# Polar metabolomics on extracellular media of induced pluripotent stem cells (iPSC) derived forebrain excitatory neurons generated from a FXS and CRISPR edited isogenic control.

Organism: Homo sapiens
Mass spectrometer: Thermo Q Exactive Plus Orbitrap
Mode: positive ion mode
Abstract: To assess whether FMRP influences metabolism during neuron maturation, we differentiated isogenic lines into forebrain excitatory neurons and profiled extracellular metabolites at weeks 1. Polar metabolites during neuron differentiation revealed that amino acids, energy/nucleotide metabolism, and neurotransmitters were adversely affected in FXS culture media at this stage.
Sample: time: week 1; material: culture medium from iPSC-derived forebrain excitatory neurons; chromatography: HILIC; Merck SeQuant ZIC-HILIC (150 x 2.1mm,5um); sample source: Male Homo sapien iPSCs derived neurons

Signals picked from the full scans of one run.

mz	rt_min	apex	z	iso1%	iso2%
139.050	6.13	2.6e6	1	7	-
302.121	6.13	2.1e6	1	14	-
280.139	6.16	5.0e6	1	12	2
147.113	6.20	8.2e5	-	-	-
113.108	6.20	8.0e5	-	-	-
276.196	6.28	9.1e5	1	22	-
136.062	6.30	1.6e6	-	-	-
74.097	6.32	4.6e6	-	-	-
88.076	6.32	2.9e6	1	5	-
104.071	6.32	1.1e6	-	-	-
95.061	6.32	7.7e5	-	-	-
112.087	6.32	6.5e5	-	-	-
98.072	6.32	6.4e5	1	7	-
73.077	6.32	5.7e5	-	-	-
125.071	6.32	5.4e5	-	-	-
86.097	6.35	4.7e6	-	-	-
72.081	6.35	3.8e6	-	-	-
131.118	6.37	2.9e6	-	-	-
136.062	6.37	1.6e6	1	8	7
206.104	6.37	8.5e5	-	-	-
168.069	6.40	2.4e6	1	5	4
119.090	6.40	2.3e6	-	-	-
72.081	6.42	2.9e7	-	-	-
88.076	6.42	2.8e6	1	5	-
115.087	6.42	5.7e5	-	-	-
171.113	6.45	3.6e6	1	10	-
194.085	6.45	1.1e6	1	10	-
113.108	6.45	1.0e6	-	-	-
107.061	6.45	5.8e5	-	-	-
97.076	6.45	4.5e5	-	-	-
232.118	6.49	4.8e5	1	17	-
72.079	6.52	7.1e5	-	-	-
129.102	6.54	8.8e5	-	-	-
123.103	6.54	6.9e5	-	-	-
118.086	6.56	2.4e8	1	6	-
72.081	6.56	1.4e8	1	5	-
174.076	6.56	8.0e6	1	7	1
278.123	6.56	1.0e6	-	-	-
119.084	6.56	8.9e5	-	-	-
291.085	6.56	4.6e5	-	-	-
128.071	6.59	3.0e6	-	-	-
159.113	6.59	1.2e6	-	-	-
162.050	6.59	5.4e5	-	-	-
70.066	6.61	3.6e6	-	-	-
118.083	6.61	1.6e6	-	-	-
72.080	6.61	9.3e5	-	-	-
80.050	6.61	7.2e5	-	-	-
118.092	6.61	6.9e5	-	-	-
118.076	6.64	5.2e5	-	-	-
73.078	6.64	5.1e5	-	-	-
72.084	6.64	4.5e5	-	-	-
308.134	6.66	2.0e6	1	16	-
70.066	6.73	4.8e7	-	-	-
116.066	6.73	4.2e6	-	-	-
116.058	6.73	1.3e6	-	-	-
342.118	6.73	9.8e5	1	21	-
116.084	6.78	1.8e6	-	-	-
116.063	6.78	9.2e5	-	-	-
390.148	6.78	6.0e5	-	-	-
269.080	6.78	5.8e5	-	-	-
116.059	6.80	2.7e6	-	-	-
116.081	6.80	1.8e6	-	-	-
445.165	6.80	5.2e5	-	-	-
70.066	6.83	6.6e7	1	7	-
368.166	6.83	3.3e6	1	25	13
157.097	6.83	1.7e6	1	9	-
138.053	6.83	1.6e6	-	-	-
384.144	6.83	1.5e6	1	20	-
310.107	6.83	1.4e6	1	13	-
192.576	6.83	1.2e6	-	-	-
283.132	6.83	8.8e5	-	-	-
104.107	6.83	7.8e5	-	-	-
116.071	6.85	9.8e8	1	0	-
117.074	6.85	5.8e7	-	-	-
234.077	6.85	4.9e6	-	-	-
121.087	6.85	2.2e6	-	-	-
160.034	6.85	1.9e6	-	-	-
250.051	6.85	1.9e6	-	-	-
140.068	6.85	1.7e6	-	-	-
90.092	6.85	1.0e6	-	-	-
156.042	6.85	7.1e5	-	-	-
70.066	6.87	7.1e7	1	7	-
327.158	6.87	4.8e5	-	-	-
198.089	6.90	1.0e6	-	-	-
118.086	6.92	1.8e7	-	-	-
116.075	6.92	6.0e6	1	5	76
116.077	6.92	1.9e6	1	15	-
116.060	6.92	1.1e6	-	-	-
98.060	6.92	5.1e5	-	-	-
182.081	6.94	8.1e6	1	9	-
136.076	6.94	3.1e6	-	-	-
86.097	6.94	1.8e6	1	8	-
116.081	6.94	1.4e6	-	-	-
262.077	6.94	1.1e6	-	-	-
355.146	6.94	5.8e5	-	-	-
91.055	6.94	5.3e5	-	-	-
71.063	6.94	4.5e5	-	-	-
165.055	6.97	2.6e6	1	10	-
256.069	6.97	1.1e6	-	-	-
116.085	6.97	9.9e5	-	-	-
